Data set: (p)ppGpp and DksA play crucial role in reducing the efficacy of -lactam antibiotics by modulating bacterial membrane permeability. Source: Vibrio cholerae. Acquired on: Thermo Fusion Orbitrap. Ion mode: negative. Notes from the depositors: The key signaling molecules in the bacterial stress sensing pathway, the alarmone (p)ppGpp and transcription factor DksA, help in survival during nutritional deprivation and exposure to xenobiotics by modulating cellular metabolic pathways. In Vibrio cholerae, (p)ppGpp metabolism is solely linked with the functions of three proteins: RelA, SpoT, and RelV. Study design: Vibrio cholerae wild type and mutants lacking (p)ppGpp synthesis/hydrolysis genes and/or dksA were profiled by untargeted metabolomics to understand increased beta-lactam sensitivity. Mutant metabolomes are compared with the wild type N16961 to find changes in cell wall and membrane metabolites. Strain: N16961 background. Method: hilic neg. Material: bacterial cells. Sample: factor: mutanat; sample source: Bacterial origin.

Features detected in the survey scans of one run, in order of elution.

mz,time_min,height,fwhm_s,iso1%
100.0038,2.89,2.0e4,9,-
127.0399,2.89,2.0e4,16,-
241.1195,2.89,1.7e4,9,-
156.0301,2.89,1.7e4,23,-
172.0979,2.89,1.7e4,46,-
112.0402,2.89,1.5e4,11,-
143.0348,2.89,1.5e4,48,-
181.0176,2.89,1.4e4,7,-
157.0505,2.89,1.3e4,52,-
187.0612,2.89,1.2e4,7,-
156.0665,2.89,1.2e4,27,-
112.0151,2.89,1.1e4,27,-
192.0666,2.89,9.8e3,27,-
123.0205,2.89,9.0e3,9,-
218.9862,2.89,7.4e3,12,-
103.0399,2.92,4.0e4,9,-
144.8696,2.92,3.8e4,16,-
158.9390,2.92,3.1e4,12,-
186.0772,2.92,2.1e4,9,-
261.0553,2.92,1.8e4,7,-
188.0565,2.92,1.8e4,9,-
468.2370,2.92,1.7e4,9,-
148.8637,2.92,1.6e4,11,-
127.0149,2.92,1.4e4,71,-
94.9652,2.92,1.3e4,34,-
163.0400,2.92,1.3e4,53,-
96.0089,2.92,1.1e4,153,-
134.8660,2.92,8.7e3,34,-
114.8940,2.92,8.4e3,23,-
174.0408,2.92,7.4e3,16,-
114.0559,2.92,6.6e3,59,-
339.2001,2.95,5.6e4,18,-
745.5031,2.95,5.5e4,9,49
176.0022,2.95,5.1e4,5,-
115.0399,2.95,4.6e4,99,-
130.8890,2.95,4.2e4,25,-
82.9540,2.95,4.2e4,12,-
717.4714,2.95,4.2e4,11,-
128.8920,2.95,4.0e4,23,-
221.0124,2.95,3.9e4,7,-
265.1481,2.95,3.4e4,18,-
199.0491,2.95,3.4e4,9,-
454.1106,2.95,3.2e4,7,-
279.0391,2.95,3.1e4,9,-
297.1532,2.95,3.0e4,151,-
149.0607,2.95,2.4e4,94,-
330.2036,2.95,2.0e4,11,-
393.2779,2.95,2.0e4,16,-
168.8319,2.95,1.8e4,20,-
417.3225,2.95,1.7e4,158,-
171.0774,2.95,1.4e4,20,-
132.8861,2.95,1.3e4,21,-
185.0222,2.95,1.2e4,12,-
158.0458,2.95,1.1e4,12,-
116.0038,2.95,1.1e4,18,-
232.0827,2.95,9.2e3,7,-
164.0352,2.95,8.8e3,16,-
281.0364,2.95,8.7e3,12,-
192.9586,2.95,8.3e3,106,-
196.0615,2.95,6.0e3,7,-
143.0712,2.98,5.3e4,75,-
269.2124,2.98,5.0e4,82,21
185.0567,2.98,4.9e4,7,-
157.0869,2.98,4.8e4,106,-
325.0792,2.98,4.3e4,7,-
200.0565,2.98,4.2e4,9,-
164.8378,2.98,4.0e4,20,-
146.0457,2.98,3.5e4,11,-
208.9347,2.98,3.3e4,9,-
194.9059,2.98,3.1e4,14,-
115.9206,2.98,3.1e4,7,-
329.1527,2.98,2.8e4,23,24
132.9001,2.98,2.6e4,32,-
215.1402,2.98,2.6e4,7,-
232.1192,2.98,2.4e4,11,-
230.1035,2.98,2.4e4,7,-
243.9682,2.98,2.2e4,7,-
202.9604,2.98,2.1e4,16,-
145.0869,2.98,1.8e4,75,-
219.0875,2.98,1.5e4,9,-
199.0379,2.98,1.5e4,14,-
197.0568,2.98,1.4e4,7,-
161.8422,2.98,1.4e4,27,-
199.1340,2.98,1.3e4,105,-
156.0432,2.98,1.3e4,23,-
100.9334,2.98,1.2e4,18,-
84.9510,2.98,1.2e4,11,-
215.0329,2.98,1.0e4,30,-
294.7321,2.98,9.6e3,18,-
159.8451,2.98,9.5e3,20,-
151.0400,2.98,9.3e3,12,-
267.1968,2.98,8.1e3,108,-
170.8546,2.98,8.0e3,30,-
110.0246,2.98,7.7e3,64,-
163.0611,2.98,6.9e3,14,-
141.0556,2.98,6.7e3,30,-
85.0041,2.98,6.7e3,106,-
171.0298,2.98,6.4e3,9,-
227.1654,2.98,6.2e3,35,-
135.8946,3.01,5.4e4,36,-
